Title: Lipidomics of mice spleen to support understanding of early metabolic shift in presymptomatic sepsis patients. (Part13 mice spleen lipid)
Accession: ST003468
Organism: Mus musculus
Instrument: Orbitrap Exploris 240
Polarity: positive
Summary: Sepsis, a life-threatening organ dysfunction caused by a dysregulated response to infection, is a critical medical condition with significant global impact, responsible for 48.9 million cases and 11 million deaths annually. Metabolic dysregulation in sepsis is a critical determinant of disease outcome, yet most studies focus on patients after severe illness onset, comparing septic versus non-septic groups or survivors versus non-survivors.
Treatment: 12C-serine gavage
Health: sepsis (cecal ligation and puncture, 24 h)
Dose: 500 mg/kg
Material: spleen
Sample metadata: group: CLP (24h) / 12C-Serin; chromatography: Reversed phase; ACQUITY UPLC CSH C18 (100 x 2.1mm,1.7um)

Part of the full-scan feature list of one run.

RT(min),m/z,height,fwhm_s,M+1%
0.76,910.492,1.6e6,4,-
0.76,227.449,1.5e6,5,-
0.76,635.315,1.4e6,6,-
0.77,664.324,4.8e6,3,-
0.77,736.354,4.4e6,5,42
0.77,289.191,2.1e6,4,-
0.77,325.026,1.9e6,3,-
0.77,472.290,1.6e6,5,-
0.77,441.209,1.6e6,4,-
0.78,208.072,2.8e6,3,-
0.78,473.264,2.7e6,5,-
0.78,516.295,2.0e6,3,-
0.78,640.393,1.7e6,10,-
0.78,530.311,1.6e6,4,-
0.78,996.600,1.4e6,9,65
0.78,312.040,1.3e6,3,-
0.79,385.201,1.1e6,3,-
0.79,486.266,1.0e6,3,-
0.80,514.297,1.5e6,7,-
0.80,458.289,1.4e6,3,-
0.81,429.227,1.1e6,3,-
0.81,272.258,8.8e5,3,-
0.81,295.101,6.8e5,3,-
0.82,219.187,1.9e6,3,-
0.82,390.219,1.1e6,3,-
0.82,483.981,4.8e5,3,-
0.83,355.070,5.9e6,4,28
0.83,279.102,3.1e6,3,20
0.83,251.070,2.4e6,3,14
0.83,214.253,1.2e6,3,-
0.83,373.081,1.1e6,6,33
0.83,411.127,1.0e6,3,27
0.83,436.149,8.3e5,5,35
0.83,413.073,7.4e5,5,30
0.83,540.363,6.1e5,7,85
0.84,335.133,8.4e5,5,-
0.84,399.217,6.5e5,3,40
0.84,493.353,4.5e5,3,-
0.85,472.306,1.3e6,3,34
0.85,427.314,6.1e5,5,54
0.85,294.243,6.0e5,6,27
0.85,449.327,5.9e5,4,36
0.85,471.340,4.7e5,5,54
0.85,880.621,4.4e5,4,52
0.86,307.032,1.1e6,4,15
0.86,551.136,5.5e5,2,-
0.88,470.290,5.3e6,3,31
0.88,414.228,1.4e6,3,-
0.88,533.285,9.7e5,5,27
0.88,283.126,7.7e5,5,-
0.88,836.594,7.2e5,5,55
0.88,460.198,6.8e5,4,31
0.88,866.556,6.3e5,10,106
0.88,477.223,5.5e5,4,-
0.88,304.300,4.8e5,5,-
0.89,297.082,4.9e6,3,-
0.89,299.062,3.3e6,5,-
0.89,748.542,2.2e6,5,41
0.89,567.364,2.1e6,4,33
0.89,225.043,2.0e6,4,-
0.89,224.062,1.6e6,4,-
0.89,339.153,1.5e6,7,19
0.89,792.568,1.4e6,5,41
0.89,298.082,1.0e6,3,-
0.89,281.051,9.2e5,5,25
0.89,337.075,8.2e5,4,29
0.89,300.061,8.0e5,4,-
0.89,399.045,8.0e5,3,-
0.89,299.078,6.5e5,3,-
0.89,315.093,6.3e5,3,-
0.89,227.022,5.8e5,4,-
0.89,248.059,5.2e5,3,-
0.90,210.087,5.9e6,3,10
0.90,506.267,5.1e6,3,32
0.90,433.178,4.1e6,3,24
0.90,704.516,3.0e6,5,40
0.90,331.217,1.6e6,4,31
0.90,542.324,1.5e6,4,29
0.90,516.332,1.2e6,4,39
0.90,640.894,1.1e6,10,56
0.90,450.204,9.4e5,3,31
0.90,530.348,9.3e5,4,33
0.90,478.236,8.8e5,3,36
0.90,251.128,4.9e5,3,-
0.91,660.489,3.9e6,5,38
0.91,265.079,6.4e5,4,22
0.91,291.153,5.1e5,3,-
0.92,616.463,4.5e6,5,32
0.92,522.374,4.8e5,5,64
0.93,500.361,5.5e5,5,49
0.94,572.437,4.7e6,5,30
0.94,518.324,9.2e5,5,30
0.94,456.335,8.7e5,6,48
0.94,350.173,7.8e5,3,18
0.94,478.348,7.6e5,5,48
0.95,528.411,5.3e6,5,29
0.95,310.235,1.6e6,4,19
0.95,384.192,7.3e5,4,-
0.95,894.636,6.6e5,5,51
0.95,512.416,5.0e5,5,30
0.95,468.389,4.4e5,7,32
0.96,484.384,4.7e6,5,26
0.96,850.610,1.1e6,5,51
0.96,434.322,8.6e5,5,50
0.96,514.358,4.5e5,4,63
0.97,806.584,1.7e6,5,46
0.97,492.345,7.2e5,5,46
0.98,440.358,4.4e6,5,24
0.98,244.227,1.5e6,3,14
0.98,470.332,7.8e5,4,58
0.98,412.309,6.3e5,5,37
0.98,922.630,5.5e5,4,45
1.00,718.531,3.9e6,5,40
1.00,762.557,3.0e6,5,38
1.00,503.114,2.0e6,5,29
1.00,372.311,1.4e6,4,22
1.00,379.305,1.1e6,5,23
1.00,878.605,1.0e6,4,61
1.00,429.089,8.4e5,9,41
1.00,447.099,8.0e5,8,45
1.00,565.036,6.8e5,5,31
1.00,457.252,5.6e5,4,-
1.00,487.092,4.4e5,8,41
1.01,396.332,3.6e6,4,23
1.01,834.578,2.3e6,4,47
1.01,442.295,1.7e6,3,29
1.01,448.320,8.1e5,4,43
1.01,369.206,7.2e5,4,-
1.01,468.308,5.3e5,7,30
1.02,674.505,4.7e6,5,35
1.02,335.279,2.4e6,5,19
1.02,305.168,2.1e6,3,19
1.02,352.306,1.0e6,5,22
1.02,224.128,9.0e5,36,-
1.02,408.368,6.1e5,5,17
1.02,620.358,5.3e5,3,-
1.03,630.479,5.1e6,5,37
1.03,790.552,3.7e6,4,42
1.03,850.542,1.8e6,6,56
1.03,425.775,7.5e5,6,-
1.03,633.351,6.0e5,3,-
1.04,746.526,5.7e6,3,41
1.04,277.216,1.4e6,5,-
1.04,510.168,1.1e6,5,40
1.04,357.050,9.6e5,5,30
1.04,781.982,8.0e5,13,94
1.04,396.312,6.6e5,3,20
1.04,521.657,5.9e5,4,76
1.04,430.404,5.5e5,3,-
1.05,586.452,5.1e6,5,37
1.05,566.322,3.2e6,3,31
1.05,355.284,1.0e6,10,-
1.05,395.277,9.4e5,4,-
1.05,398.326,9.1e5,3,-
1.05,582.296,7.5e5,3,-
1.05,628.292,7.4e5,3,-
1.05,418.353,6.1e5,2,-
1.06,702.500,7.0e6,4,39
1.07,427.068,6.8e6,6,-
1.07,542.426,5.9e6,5,35
1.07,226.042,2.8e6,4,-
1.07,429.065,2.2e6,6,26
1.07,542.322,2.0e6,4,17
1.07,375.096,7.9e5,4,-
1.07,267.036,7.3e5,3,-
1.07,303.055,6.9e5,3,-
1.07,604.292,5.2e5,5,-
1.08,202.078,6.7e6,5,13
1.08,227.022,6.1e6,4,-
1.08,248.059,5.7e6,4,-
1.08,282.050,4.8e6,4,-
1.08,283.047,3.6e6,3,16
1.08,207.032,3.4e6,4,-
1.08,554.288,3.1e6,3,32
1.08,322.078,2.7e6,4,26
1.08,406.138,2.6e6,4,32
1.08,341.109,2.3e6,3,18
1.08,227.040,2.2e6,4,-
1.08,283.031,2.1e6,4,-
1.08,250.038,1.9e6,5,-
1.08,229.001,1.5e6,3,-
1.08,393.106,1.2e6,3,30
1.08,209.102,1.0e6,3,-
1.08,558.296,7.3e5,3,-
1.08,249.058,7.2e5,3,-
1.08,252.017,7.1e5,3,-
1.08,209.012,6.6e5,3,-
1.08,339.093,5.9e5,3,-
1.08,227.449,4.9e5,5,-
1.08,397.098,4.6e5,5,-
1.09,498.400,6.3e6,5,32
1.09,443.236,2.5e6,4,33
1.09,448.342,1.5e6,4,34
1.09,203.086,1.4e6,5,-
1.09,572.335,1.1e6,3,-
1.09,228.022,8.6e5,3,-
1.09,361.274,8.5e5,3,-
1.09,420.154,8.3e5,5,-
1.09,473.064,7.6e5,3,-
1.09,672.433,7.5e5,7,-
1.09,229.019,6.9e5,3,-
1.09,267.000,4.5e5,5,-
1.10,428.068,2.3e6,6,-
1.10,564.295,1.4e6,4,49
1.10,620.359,1.4e6,3,-
1.10,776.573,1.3e6,5,-
1.10,820.599,6.7e5,6,80
1.10,547.269,4.9e5,3,-
1.10,524.274,4.4e5,2,-
1.11,454.374,5.6e6,5,33
1.11,732.547,1.7e6,5,34
1.11,448.185,1.1e6,6,-
1.11,442.353,5.7e5,3,-
1.11,233.190,5.7e5,3,-
1.13,424.342,2.9e6,4,32
1.13,478.293,2.4e6,4,30
1.14,526.395,6.4e6,4,27
1.14,410.348,5.2e6,5,23
1.14,688.521,1.9e6,5,34
1.14,528.309,1.8e6,3,25
1.14,291.253,9.3e5,5,-
1.15,530.288,4.4e6,4,31
1.15,393.321,1.1e6,5,21
1.15,672.767,4.6e5,12,-
1.16,482.369,2.7e6,4,28
1.16,644.495,1.8e6,5,41
1.16,366.321,1.6e6,5,23
1.16,394.353,5.7e5,6,24
1.17,349.295,3.0e6,5,19
1.17,422.384,6.2e5,5,28
1.17,418.353,4.8e5,6,-
1.18,600.468,1.9e6,6,37
1.18,438.343,1.5e6,3,27
1.19,305.269,1.2e6,5,19
1.19,556.303,6.6e5,3,36
1.20,556.442,2.0e6,6,29
1.20,394.316,4.9e5,3,-
1.20,539.128,4.6e5,5,30
1.23,512.416,1.9e6,7,29
1.23,521.118,1.3e6,5,41
1.23,790.589,4.6e5,8,43
1.24,282.279,3.3e6,4,20
1.24,300.290,2.1e6,4,20
1.24,584.187,7.9e5,6,53
1.24,504.309,7.6e5,4,26
1.24,746.562,5.2e5,8,43
1.26,556.155,4.9e5,4,48
1.27,468.389,2.0e6,6,29
1.28,732.547,5.8e5,5,42
1.29,341.248,6.4e5,10,-
1.29,702.536,6.2e5,9,41
1.29,616.050,4.6e5,9,99
1.30,330.337,2.3e6,4,23
1.30,424.363,1.5e6,6,27
1.30,548.386,1.2e6,5,40
1.30,688.521,9.6e5,4,43
1.30,284.331,9.0e5,4,19
1.30,658.510,8.1e5,11,31
1.30,492.324,5.7e5,3,37
1.30,475.297,5.1e5,4,41
1.31,333.242,5.2e5,3,24
1.32,293.247,7.5e5,5,18
1.32,380.337,7.2e5,6,25
1.33,644.495,1.5e6,4,31
1.33,614.484,8.0e5,8,40
1.34,447.099,1.7e6,3,36
1.34,482.137,1.6e6,3,41
1.34,363.310,1.1e6,6,21
1.34,510.168,5.3e5,3,-
1.35,600.468,2.1e6,4,37
1.35,518.322,1.2e6,4,24
1.35,570.458,1.0e6,12,29
1.35,302.305,9.7e5,3,22
1.35,285.221,8.7e5,3,17
1.37,317.247,2.4e6,4,24
1.37,357.240,9.2e5,3,28
1.38,556.442,2.6e6,4,33
1.38,530.324,2.5e6,4,31
1.38,309.242,1.4e6,5,-
1.38,526.431,9.8e5,5,-
1.38,277.216,4.9e5,6,-
1.39,449.079,3.8e6,3,32
1.39,431.068,2.6e6,6,37
1.39,466.105,1.1e6,2,-
1.39,494.137,9.9e5,3,-
1.39,415.037,7.1e5,5,-
1.39,487.034,7.0e5,3,-
1.39,482.405,6.4e5,5,-
1.41,512.416,3.9e6,4,-
1.41,494.173,3.0e6,7,38
1.42,226.042,5.2e6,5,-
1.42,283.030,4.4e6,5,-
1.42,454.293,3.5e6,4,-
1.42,229.001,3.1e6,4,-
1.42,241.074,2.6e6,5,-
1.42,548.371,1.8e6,5,-
1.42,359.029,1.4e6,4,-
1.42,268.978,1.3e6,5,-
1.42,252.017,1.1e6,5,-
1.42,227.450,9.7e5,3,-
1.43,207.032,6.3e6,5,-
1.43,322.078,5.8e6,4,-
1.43,203.086,4.9e6,5,-
1.43,283.047,4.4e6,5,-
1.43,375.095,4.2e6,5,32
1.43,341.109,3.6e6,5,29
1.43,227.040,3.6e6,4,-
1.43,250.038,3.0e6,5,-
1.43,209.011,2.7e6,3,-
1.43,267.036,2.0e6,3,-
1.43,285.009,1.7e6,4,-
1.43,267.000,1.7e6,3,-
1.43,228.022,1.5e6,5,-
1.43,209.102,1.3e6,3,-
1.43,250.055,1.2e6,5,-
1.44,548.301,5.0e6,4,32
1.44,462.146,2.4e6,4,-
1.44,256.300,2.3e6,4,-
1.44,229.019,1.2e6,5,-
1.44,576.332,9.0e5,5,-
1.45,468.390,3.9e6,4,-
1.45,512.185,2.1e6,6,-
1.45,438.379,8.7e5,8,-
1.45,399.310,8.4e5,3,-
1.46,357.300,8.0e5,3,-
1.47,623.063,1.0e6,3,-
1.47,547.084,6.7e5,3,-
1.48,424.363,3.4e6,4,-
1.48,480.308,1.6e6,4,-
1.48,487.352,1.2e6,3,-
1.50,377.326,5.3e5,7,-
1.51,452.374,1.7e6,4,40
1.51,368.352,5.7e5,3,-
1.51,389.112,4.4e5,12,-
1.52,363.310,2.7e6,4,22
1.52,380.337,1.7e6,4,23
1.52,436.400,6.6e5,3,26
1.52,561.053,6.2e5,3,52
1.52,387.205,5.3e5,3,-
1.52,480.344,4.7e5,5,-
1.53,540.124,5.6e6,4,49
1.53,505.087,2.2e6,4,-
1.53,568.155,1.5e6,3,44
1.53,506.087,1.3e6,4,53
1.53,545.078,6.2e5,3,48
1.55,412.378,1.2e6,4,23
1.56,319.284,2.0e6,3,24
1.56,336.311,5.5e5,3,-
1.57,373.081,2.4e6,4,28
1.57,357.066,2.0e6,4,-
1.58,654.332,1.6e6,4,37
1.58,710.395,1.1e6,4,39
1.58,558.134,9.2e5,5,47
1.58,682.363,5.2e5,4,48
1.58,637.305,5.1e5,4,34
1.58,333.300,4.8e5,9,-
1.59,595.137,1.1e6,8,55
1.59,482.360,9.5e5,5,27
1.62,438.298,2.1e6,4,23
1.65,658.206,5.7e5,5,59
1.66,613.147,6.8e5,4,60
1.67,508.376,1.4e6,5,27
1.67,441.321,1.0e6,4,26
1.67,532.421,9.5e5,4,37
1.67,504.390,8.1e5,4,32
1.67,476.358,7.0e5,4,29
1.67,381.300,6.9e5,3,23
1.68,481.314,6.6e5,4,32
1.70,464.314,1.0e6,5,27
1.71,561.054,5.1e5,6,48
1.73,505.087,3.0e6,5,44
1.73,523.097,3.0e6,7,47
1.73,540.124,2.6e6,4,45
1.73,568.155,1.2e6,7,48
1.73,429.089,1.1e6,9,39
1.73,345.279,6.7e5,7,24
1.73,600.402,5.5e5,5,29
1.74,630.174,1.3e6,5,50
1.75,462.313,1.1e6,4,24
1.79,355.070,2.5e6,7,31
1.79,650.439,6.0e5,11,30
1.81,369.200,1.6e6,3,21
1.82,354.337,1.5e6,6,23
1.82,556.155,1.2e6,5,44
1.82,373.080,1.1e6,5,29
1.82,584.187,9.8e5,4,49
1.84,358.368,6.9e6,4,26
1.84,382.368,3.7e6,4,28
1.84,521.118,2.8e6,5,51
1.84,427.426,5.1e5,7,29
1.85,300.290,1.0e6,4,20
1.88,540.124,2.3e6,4,49
1.88,568.155,2.2e6,4,45
1.88,582.171,5.6e5,4,55
1.89,540.160,9.0e5,4,48
1.89,561.053,6.3e5,4,52
1.89,503.108,5.2e5,5,43
1.91,408.293,1.9e6,4,24
1.91,470.215,9.6e5,4,28
1.91,628.499,5.3e5,5,40
